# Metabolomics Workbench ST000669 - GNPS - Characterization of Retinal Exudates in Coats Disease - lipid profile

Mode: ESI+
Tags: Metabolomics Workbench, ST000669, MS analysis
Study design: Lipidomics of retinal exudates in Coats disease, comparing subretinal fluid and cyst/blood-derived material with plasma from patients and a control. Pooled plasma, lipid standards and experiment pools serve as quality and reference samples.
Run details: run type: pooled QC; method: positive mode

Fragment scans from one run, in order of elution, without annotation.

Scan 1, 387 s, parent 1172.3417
BEGIN PEAKS
1172.3431=100
829.5730=7
828.5664=18
828.5267=6
808.5869=10
807.5798=3
806.5786=8
806.5560=6
805.5580=17
805.5304=12
804.5508=70
804.5054=7
794.5807=13
793.5945=5
792.5906=12
783.5883=3
782.5655=59
781.5744=3
781.5523=13
780.5499=97
769.5965=4
759.5706=15
758.5706=94
746.4843=5
721.4891=8
721.4479=5
621.4827=6
184.0721=16
END PEAKS

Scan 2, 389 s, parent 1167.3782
BEGIN PEAKS
784.5800=25
783.5729=38
782.5693=40
760.5707=21
759.5717=72
758.5692=100
184.0730=13
END PEAKS

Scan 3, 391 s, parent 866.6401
BEGIN PEAKS
866.6282=15
808.5803=100
184.0734=15
END PEAKS

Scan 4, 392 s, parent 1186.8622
BEGIN PEAKS
1186.8525=41
1148.3268=5
833.5803=6
832.5856=15
831.5557=6
830.5745=6
830.5298=3
821.6015=3
810.5963=7
809.5894=43
808.5833=93
807.5746=41
806.5662=69
805.5435=4
804.5601=4
786.5925=3
785.5907=14
784.5809=38
783.5696=45
782.5662=71
781.5638=7
781.5356=9
780.5515=17
772.5905=4
760.5898=4
759.5718=43
758.5684=100
184.0731=33
END PEAKS

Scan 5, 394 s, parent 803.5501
BEGIN PEAKS
803.5581=100
785.6036=2
784.5940=4
783.5803=19
783.5518=13
782.5656=87
758.5912=3
758.5569=12
675.4328=3
674.9578=3
527.3392=2
504.3387=5
503.3376=3
503.3123=3
502.3249=5
478.3312=3
185.0785=4
184.0726=54
END PEAKS

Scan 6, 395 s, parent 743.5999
BEGIN PEAKS
602.5228=100
601.5189=7
184.0732=18
END PEAKS

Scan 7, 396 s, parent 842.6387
BEGIN PEAKS
842.6312=25
784.5867=100
184.0738=16
END PEAKS

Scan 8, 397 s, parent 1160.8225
BEGIN PEAKS
806.5804=11
806.5441=9
805.5585=12
805.5297=3
804.5496=31
786.5917=6
785.5827=3
784.5808=16
783.5734=18
782.5693=67
781.5591=30
780.5508=71
772.5944=4
760.5870=6
759.5704=33
758.5701=100
754.5978=5
753.5840=6
747.5755=4
746.5713=17
744.5706=4
731.6126=3
731.5878=4
722.4874=6
721.4583=3
717.5953=2
597.4935=4
184.0740=21
END PEAKS

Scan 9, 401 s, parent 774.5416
BEGIN PEAKS
774.5513=100
772.5826=2
759.5678=2
758.5696=3
756.5311=1
747.5715=1
746.5685=2
633.5217=9
508.2810=2
390.2765=15
385.2736=33
292.2985=1
186.0775=1
185.0767=2
184.0729=11
END PEAKS

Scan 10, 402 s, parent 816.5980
BEGIN PEAKS
816.5889=100
808.5812=3
758.5684=93
184.0730=35
END PEAKS

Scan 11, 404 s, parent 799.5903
BEGIN PEAKS
799.5911=100
797.5891=20
796.5849=23
792.5771=2
786.6017=1
785.5891=23
784.5826=32
773.5873=5
772.5721=6
766.5711=2
759.5616=2
758.5842=1
608.5865=1
186.0784=3
185.0773=6
184.0735=36
END PEAKS

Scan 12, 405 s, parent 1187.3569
BEGIN PEAKS
1187.3612=73
832.5854=6
831.5884=3
830.5602=3
810.5904=8
809.5920=10
808.5823=30
808.5482=5
807.5744=14
806.5664=44
798.5958=3
797.5927=9
796.5947=3
796.5729=9
786.5778=7
785.5849=32
784.5851=100
783.5531=4
782.5721=13
781.5441=6
780.5546=9
773.5811=6
772.5806=31
766.5611=4
760.5715=6
759.5728=21
758.5722=37
184.0734=19
END PEAKS

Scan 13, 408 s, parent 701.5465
BEGIN PEAKS
699.2883=6
683.5199=5
560.5102=56
559.5095=6
542.5006=3
461.2831=11
460.2838=7
389.2665=2
371.1052=2
365.2608=32
364.2624=50
363.1306=3
356.0602=3
338.2769=100
337.2732=96
280.2741=2
267.2881=5
264.2366=6
184.0727=14
95.0873=2
END PEAKS

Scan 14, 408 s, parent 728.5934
BEGIN PEAKS
726.2883=3
710.5930=100
587.5326=84
586.5288=15
586.5034=6
585.5370=4
585.5114=3
585.4987=3
548.5484=25
548.5228=7
530.5399=11
530.5173=4
391.2831=4
390.2767=6
369.3590=3
339.2769=13
338.2747=14
337.2709=8
282.2862=4
264.2746=22
247.2459=2
236.2385=12
184.0740=8
71.0939=3
END PEAKS

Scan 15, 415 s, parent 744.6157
BEGIN PEAKS
603.5340=47
185.0763=4
184.0735=100
124.9998=2
END PEAKS

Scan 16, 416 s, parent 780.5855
BEGIN PEAKS
780.5823=100
761.5869=3
760.5844=11
759.5670=2
758.5703=2
721.4792=2
639.5428=2
597.4822=1
526.3301=1
504.3435=1
184.0732=31
END PEAKS

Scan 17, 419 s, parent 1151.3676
BEGIN PEAKS
1151.3580=57
1134.7831=13
1133.7919=3
1116.7792=6
1115.7715=3
834.6115=6
834.5848=2
786.6116=2
784.5737=7
783.5757=10
782.5684=79
773.5972=2
766.5782=7
762.5978=5
762.5662=4
761.5845=28
760.5878=100
758.5807=7
757.6170=3
746.5898=3
745.5944=3
742.6038=3
734.5592=7
731.6143=3
723.5042=4
629.6036=3
599.5200=3
184.0736=19
END PEAKS

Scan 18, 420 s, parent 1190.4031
BEGIN PEAKS
834.6042=6
832.5817=2
811.6035=17
810.6019=100
809.5787=3
808.5852=3
787.6085=3
786.6024=6
785.5828=3
784.5879=5
782.5705=2
761.5880=8
760.5833=51
184.0735=13
END PEAKS

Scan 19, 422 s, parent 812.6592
BEGIN PEAKS
810.0077=7
186.0780=18
185.0767=44
184.0732=100
124.9999=4
END PEAKS

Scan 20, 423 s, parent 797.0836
BEGIN PEAKS
797.0777=25
790.6061=3
789.6236=4
789.6016=13
788.5961=27
787.6076=32
786.6048=21
785.5809=3
784.5734=5
783.5720=12
782.5660=24
774.5044=7
773.5087=3
761.5823=16
760.5798=20
760.5466=3
749.5040=3
724.4965=3
723.4911=2
656.5587=3
655.5604=7
650.5044=2
627.5321=3
625.5167=3
502.3274=3
186.0789=6
185.0753=15
184.0727=100
END PEAKS

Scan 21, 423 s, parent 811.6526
BEGIN PEAKS
809.0106=10
525.3687=2
185.0759=40
184.0727=100
125.0002=7
86.0974=2
END PEAKS

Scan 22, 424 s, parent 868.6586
BEGIN PEAKS
810.5961=100
184.0724=13
END PEAKS

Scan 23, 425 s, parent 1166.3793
BEGIN PEAKS
812.6055=3
811.6002=5
810.6069=3
787.6035=13
786.5964=100
784.5763=2
762.5931=2
761.5839=12
760.5822=54
184.0723=10
END PEAKS

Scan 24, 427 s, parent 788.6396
BEGIN PEAKS
786.0817=7
186.0779=22
185.0764=50
184.0731=100
125.0000=5
END PEAKS

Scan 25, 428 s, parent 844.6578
BEGIN PEAKS
786.6016=100
184.0734=17
END PEAKS

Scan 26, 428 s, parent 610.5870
BEGIN PEAKS
610.5878=100
593.5189=27
592.5961=7
575.4940=79
575.4574=7
573.4954=7
355.0751=6
339.2657=4
338.2669=12
337.2697=17
313.2712=9
313.2587=5
312.2552=3
311.2727=4
311.2585=16
246.2290=5
69.0699=2
59.0741=2
59.0631=16
END PEAKS

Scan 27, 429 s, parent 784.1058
BEGIN PEAKS
782.5608=4
763.5988=4
762.5872=8
761.5878=5
760.5867=6
185.0773=3
184.0733=100
124.9989=2
END PEAKS

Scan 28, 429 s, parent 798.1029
BEGIN PEAKS
798.0914=29
792.5847=2
790.5939=3
789.6086=3
788.6087=5
787.6055=83
786.6027=95
768.5907=7
760.5750=2
750.5173=8
750.4796=3
749.5143=13
626.5209=6
625.5196=9
603.5449=2
603.5208=2
506.3575=3
502.3367=4
185.0756=6
184.0733=100
146.9802=3
124.9998=3
END PEAKS

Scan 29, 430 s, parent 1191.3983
BEGIN PEAKS
1191.3967=13
836.6146=4
835.6025=3
811.6013=10
810.5984=52
809.5882=8
808.5798=7
788.6042=3
787.6051=22
786.6000=100
761.5867=4
760.5868=8
184.0730=12
END PEAKS

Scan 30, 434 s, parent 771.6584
BEGIN PEAKS
630.5529=60
629.5510=4
185.0767=7
184.0735=100
END PEAKS

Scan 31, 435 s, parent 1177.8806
BEGIN PEAKS
1177.8762=67
811.6105=8
810.6031=27
809.5888=16
809.5483=2
808.5848=32
787.6058=81
786.5999=100
784.5859=4
783.5929=3
783.5677=10
782.5671=18
776.6251=2
775.6140=2
774.6014=4
761.5889=10
760.5853=33
759.5692=6
758.5692=10
749.5228=2
748.5901=4
184.0733=15
END PEAKS

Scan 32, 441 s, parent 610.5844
BEGIN PEAKS
610.5828=100
593.5063=13
575.4943=39
574.4859=2
534.5017=2
369.3594=1
338.2859=5
337.2809=1
337.2646=3
336.2614=4
315.2799=4
314.2710=3
313.2654=4
312.2607=3
311.2600=2
264.2703=3
59.0620=12
END PEAKS

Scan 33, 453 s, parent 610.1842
BEGIN PEAKS
610.1814=100
593.5053=4
577.1291=2
575.5034=50
489.0607=1
415.0367=4
400.9875=5
371.1006=1
355.0703=46
339.2914=6
337.2749=23
326.9649=1
313.2743=26
311.2599=6
299.0583=1
281.0518=10
266.9985=8
263.2339=1
245.2229=1
221.0846=8
147.0640=2
73.0494=1
END PEAKS

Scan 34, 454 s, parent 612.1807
BEGIN PEAKS
612.1800=100
595.1505=2
579.1187=3
577.5074=11
576.5031=10
491.0512=2
417.0311=3
402.9807=3
400.9929=2
357.0673=22
356.0700=9
355.0692=16
339.2732=3
338.2740=5
337.2818=2
337.2635=2
315.2760=2
314.2779=4
313.2689=5
283.0526=3
282.0518=3
281.0513=5
268.9938=3
267.9999=2
266.9982=5
223.0795=3
221.0835=3
147.0632=2
END PEAKS

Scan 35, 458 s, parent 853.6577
BEGIN PEAKS
838.6422=3
836.6019=2
823.6181=2
823.5817=4
795.6141=100
794.6143=13
793.6235=2
793.5866=2
793.5197=3
766.5905=7
184.0744=24
104.1101=2
END PEAKS

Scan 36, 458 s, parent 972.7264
BEGIN PEAKS
972.7310=100
954.7255=84
792.6617=4
648.6286=15
630.6176=83
612.6041=12
600.6018=2
282.2819=2
264.2694=13
END PEAKS

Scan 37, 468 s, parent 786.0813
BEGIN PEAKS
767.6503=6
184.0743=100
125.0007=3
END PEAKS

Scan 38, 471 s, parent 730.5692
BEGIN PEAKS
730.5733=100
589.5535=13
462.2965=3
392.2929=22
367.3177=1
339.2904=41
308.2945=1
307.3005=2
294.3172=1
184.0734=3
END PEAKS

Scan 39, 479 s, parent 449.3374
BEGIN PEAKS
449.3367=81
419.8161=8
419.3118=46
410.3065=7
405.0304=2
162.9474=4
59.0621=100
END PEAKS

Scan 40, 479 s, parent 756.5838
BEGIN PEAKS
756.5801=100
738.6482=1
697.5192=2
615.5721=5
615.5524=3
551.5332=1
460.2930=1
460.2697=1
420.3228=10
365.3015=1
340.3550=1
339.2931=1
337.2751=19
335.3319=2
322.3425=1
263.2375=1
245.2287=1
184.0745=7
END PEAKS

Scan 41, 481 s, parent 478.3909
BEGIN PEAKS
478.3849=47
426.3244=2
426.3099=3
418.8334=7
418.3355=20
355.2341=6
327.2368=5
88.1131=100
END PEAKS

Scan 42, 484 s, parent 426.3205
BEGIN PEAKS
426.3246=100
417.3157=10
222.0162=1
162.9441=10
136.9288=1
END PEAKS

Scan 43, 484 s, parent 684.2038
BEGIN PEAKS
684.2015=100
489.0586=1
445.1169=1
429.0908=26
415.0312=1
400.9878=2
359.0320=1
355.0704=12
341.0177=17
295.1042=1
281.0521=3
267.0017=2
239.0958=1
221.0860=5
207.0318=2
147.0650=1
73.0482=1
END PEAKS

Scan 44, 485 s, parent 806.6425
BEGIN PEAKS
806.6490=100
782.5607=2
777.1041=7
766.5371=2
748.6505=2
748.6177=8
747.5869=4
747.4982=4
747.4634=2
623.5330=3
623.4968=3
604.6066=4
533.4046=2
484.2992=1
420.3212=5
414.2594=2
387.2899=3
361.2784=2
359.2549=3
184.0743=30
146.9803=2
END PEAKS

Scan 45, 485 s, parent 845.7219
BEGIN PEAKS
845.7136=15
787.6678=100
184.0736=23
END PEAKS

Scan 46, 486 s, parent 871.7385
BEGIN PEAKS
871.7281=14
813.6806=100
812.5685=2
184.0731=20
END PEAKS

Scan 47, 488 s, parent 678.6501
BEGIN PEAKS
678.6505=100
661.5192=4
661.4412=7
643.5420=3
602.5658=5
601.5238=7
601.5099=12
573.4859=4
517.4218=9
506.3632=5
502.2761=4
461.3799=5
461.3550=3
435.3474=11
413.8204=7
413.3085=56
407.3088=5
404.8104=5
404.3080=13
383.3122=8
383.2943=3
381.3037=35
379.2804=26
263.2424=10
184.0772=3
147.1174=3
59.0761=4
59.0642=15
END PEAKS

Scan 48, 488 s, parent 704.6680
BEGIN PEAKS
704.6619=100
686.5204=2
628.5747=3
370.3533=6
369.3500=3
311.2978=2
185.0762=7
184.0725=47
124.9969=4
59.0627=15
END PEAKS

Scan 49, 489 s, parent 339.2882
BEGIN PEAKS
339.2909=100
279.0635=4
274.9715=11
256.9657=14
219.0600=6
219.0208=22
159.0318=3
159.0002=24
158.9905=5
98.9831=10
98.9759=5
97.0634=6
55.0544=6
END PEAKS

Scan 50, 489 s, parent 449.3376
BEGIN PEAKS
449.3358=96
428.8435=5
419.3153=22
59.0624=100
END PEAKS

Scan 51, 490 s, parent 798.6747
BEGIN PEAKS
787.6681=7
780.6705=84
636.6322=6
618.6181=41
600.6075=11
588.6036=3
391.2844=8
264.2681=22
252.2688=3
250.2521=4
184.0736=100
END PEAKS
